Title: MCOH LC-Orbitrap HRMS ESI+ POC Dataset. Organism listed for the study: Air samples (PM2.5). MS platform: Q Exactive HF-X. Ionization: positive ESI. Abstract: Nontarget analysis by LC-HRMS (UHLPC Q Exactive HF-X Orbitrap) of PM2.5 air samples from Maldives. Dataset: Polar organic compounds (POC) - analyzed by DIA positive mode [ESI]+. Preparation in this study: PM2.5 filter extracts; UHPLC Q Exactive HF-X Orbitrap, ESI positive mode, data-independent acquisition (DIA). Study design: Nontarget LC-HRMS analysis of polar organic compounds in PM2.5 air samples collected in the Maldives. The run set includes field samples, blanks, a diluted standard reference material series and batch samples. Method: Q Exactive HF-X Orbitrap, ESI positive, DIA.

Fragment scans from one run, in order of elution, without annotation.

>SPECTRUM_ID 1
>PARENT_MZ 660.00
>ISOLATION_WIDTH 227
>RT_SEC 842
| idx | Ion m/z | Int. |
| ---: | ---: | ---: |
| 1 | 55.0546 | 13.4 |
| 2 | 83.0932 | 16.3 |
| 3 | 100.1156 | 100.0 |
| 4 | 111.0443 | 12.7 |
| 5 | 149.0236 | 28.7 |
| 6 | 182.1543 | 47.0 |
| 7 | 193.0499 | 13.0 |
| 8 | 209.1652 | 19.6 |
| 9 | 210.1492 | 32.0 |
| 10 | 577.1349 | 26.1 |

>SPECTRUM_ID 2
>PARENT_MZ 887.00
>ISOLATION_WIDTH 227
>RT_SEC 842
| idx | Ion m/z | Int. |
| ---: | ---: | ---: |
| 1 | 80.9554 | 29.5 |
| 2 | 81.0775 | 25.4 |
| 3 | 87.0503 | 23.9 |
| 4 | 89.0660 | 25.0 |
| 5 | 95.0901 | 26.3 |
| 6 | 101.0623 | 26.0 |
| 7 | 128.9538 | 100.0 |
| 8 | 155.0707 | 23.0 |
| 9 | 164.9211 | 68.3 |
| 10 | 599.1176 | 35.3 |

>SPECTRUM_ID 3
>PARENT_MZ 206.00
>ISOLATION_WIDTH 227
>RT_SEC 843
| idx | Ion m/z | Int. |
| ---: | ---: | ---: |
| 1 | 63.0232 | 5.8 |
| 2 | 65.0388 | 29.9 |
| 3 | 95.0536 | 6.5 |
| 4 | 100.1156 | 14.8 |
| 5 | 105.0349 | 9.1 |
| 6 | 121.0286 | 11.9 |
| 7 | 135.0442 | 6.3 |
| 8 | 149.0236 | 100.0 |
| 9 | 150.0270 | 8.8 |
| 10 | 163.0392 | 14.1 |

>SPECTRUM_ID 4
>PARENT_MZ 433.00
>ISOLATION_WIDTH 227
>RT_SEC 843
| idx | Ion m/z | Int. |
| ---: | ---: | ---: |
| 1 | 55.0546 | 100.0 |
| 2 | 81.0774 | 12.4 |
| 3 | 83.0568 | 12.0 |
| 4 | 83.0932 | 28.8 |
| 5 | 91.0595 | 13.6 |
| 6 | 98.9877 | 27.7 |
| 7 | 100.1156 | 82.2 |
| 8 | 111.0443 | 14.7 |
| 9 | 182.1543 | 16.5 |
| 10 | 210.1492 | 20.9 |

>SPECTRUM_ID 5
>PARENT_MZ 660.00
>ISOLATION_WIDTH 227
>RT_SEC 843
| idx | Ion m/z | Int. |
| ---: | ---: | ---: |
| 1 | 55.0546 | 13.1 |
| 2 | 83.0932 | 15.5 |
| 3 | 100.1157 | 100.0 |
| 4 | 111.0443 | 12.3 |
| 5 | 149.0237 | 31.1 |
| 6 | 182.1543 | 48.8 |
| 7 | 193.0499 | 14.4 |
| 8 | 209.1652 | 19.7 |
| 9 | 210.1492 | 32.2 |
| 10 | 577.1349 | 29.2 |

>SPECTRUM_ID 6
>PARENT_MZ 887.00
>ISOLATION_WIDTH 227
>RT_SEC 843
| idx | Ion m/z | Int. |
| ---: | ---: | ---: |
| 1 | 80.9554 | 30.9 |
| 2 | 81.0775 | 24.8 |
| 3 | 87.0502 | 26.3 |
| 4 | 89.0660 | 28.0 |
| 5 | 95.0901 | 32.3 |
| 6 | 101.0623 | 27.5 |
| 7 | 128.9538 | 100.0 |
| 8 | 155.0706 | 25.9 |
| 9 | 164.9211 | 74.0 |
| 10 | 599.1176 | 43.9 |

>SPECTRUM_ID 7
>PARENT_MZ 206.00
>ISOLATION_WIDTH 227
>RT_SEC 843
| idx | Ion m/z | Int. |
| ---: | ---: | ---: |
| 1 | 63.0232 | 5.2 |
| 2 | 65.0388 | 26.0 |
| 3 | 95.0536 | 5.8 |
| 4 | 100.1156 | 13.5 |
| 5 | 105.0349 | 8.4 |
| 6 | 121.0287 | 10.8 |
| 7 | 135.0443 | 5.3 |
| 8 | 149.0236 | 100.0 |
| 9 | 150.0270 | 9.2 |
| 10 | 163.0392 | 12.7 |

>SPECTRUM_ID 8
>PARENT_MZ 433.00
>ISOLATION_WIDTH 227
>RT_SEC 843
| idx | Ion m/z | Int. |
| ---: | ---: | ---: |
| 1 | 55.0546 | 100.0 |
| 2 | 67.0545 | 11.4 |
| 3 | 81.0774 | 12.7 |
| 4 | 83.0932 | 27.5 |
| 5 | 91.0596 | 14.1 |
| 6 | 98.9877 | 29.3 |
| 7 | 100.1157 | 81.0 |
| 8 | 111.0443 | 13.7 |
| 9 | 182.1544 | 15.7 |
| 10 | 210.1492 | 20.1 |

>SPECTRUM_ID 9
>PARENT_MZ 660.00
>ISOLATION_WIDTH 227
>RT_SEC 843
| idx | Ion m/z | Int. |
| ---: | ---: | ---: |
| 1 | 83.0932 | 15.8 |
| 2 | 100.1156 | 100.0 |
| 3 | 111.0443 | 12.6 |
| 4 | 128.0708 | 12.4 |
| 5 | 149.0237 | 31.6 |
| 6 | 182.1543 | 49.5 |
| 7 | 193.0500 | 14.5 |
| 8 | 209.1652 | 20.2 |
| 9 | 210.1492 | 32.7 |
| 10 | 577.1349 | 31.4 |

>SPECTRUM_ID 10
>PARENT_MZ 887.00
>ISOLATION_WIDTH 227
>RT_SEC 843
| idx | Ion m/z | Int. |
| ---: | ---: | ---: |
| 1 | 80.9554 | 32.2 |
| 2 | 81.0775 | 28.1 |
| 3 | 87.0502 | 25.8 |
| 4 | 89.0660 | 30.2 |
| 5 | 95.0901 | 33.8 |
| 6 | 101.0623 | 28.8 |
| 7 | 109.1015 | 24.5 |
| 8 | 128.9538 | 100.0 |
| 9 | 164.9210 | 75.1 |
| 10 | 599.1172 | 44.2 |

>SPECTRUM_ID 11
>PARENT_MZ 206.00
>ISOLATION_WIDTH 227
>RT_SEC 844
| idx | Ion m/z | Int. |
| ---: | ---: | ---: |
| 1 | 63.0232 | 7.0 |
| 2 | 65.0388 | 29.8 |
| 3 | 95.0536 | 6.4 |
| 4 | 100.1157 | 15.2 |
| 5 | 105.0349 | 8.9 |
| 6 | 121.0287 | 11.8 |
| 7 | 121.0398 | 5.6 |
| 8 | 149.0236 | 100.0 |
| 9 | 150.0270 | 8.8 |
| 10 | 163.0392 | 12.6 |

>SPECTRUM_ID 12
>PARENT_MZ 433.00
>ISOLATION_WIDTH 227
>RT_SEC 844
| idx | Ion m/z | Int. |
| ---: | ---: | ---: |
| 1 | 55.0546 | 100.0 |
| 2 | 67.0545 | 11.9 |
| 3 | 82.0727 | 12.6 |
| 4 | 83.0932 | 27.1 |
| 5 | 91.0595 | 12.9 |
| 6 | 98.9877 | 29.0 |
| 7 | 100.1157 | 83.7 |
| 8 | 111.0443 | 14.4 |
| 9 | 182.1544 | 15.0 |
| 10 | 210.1493 | 19.9 |
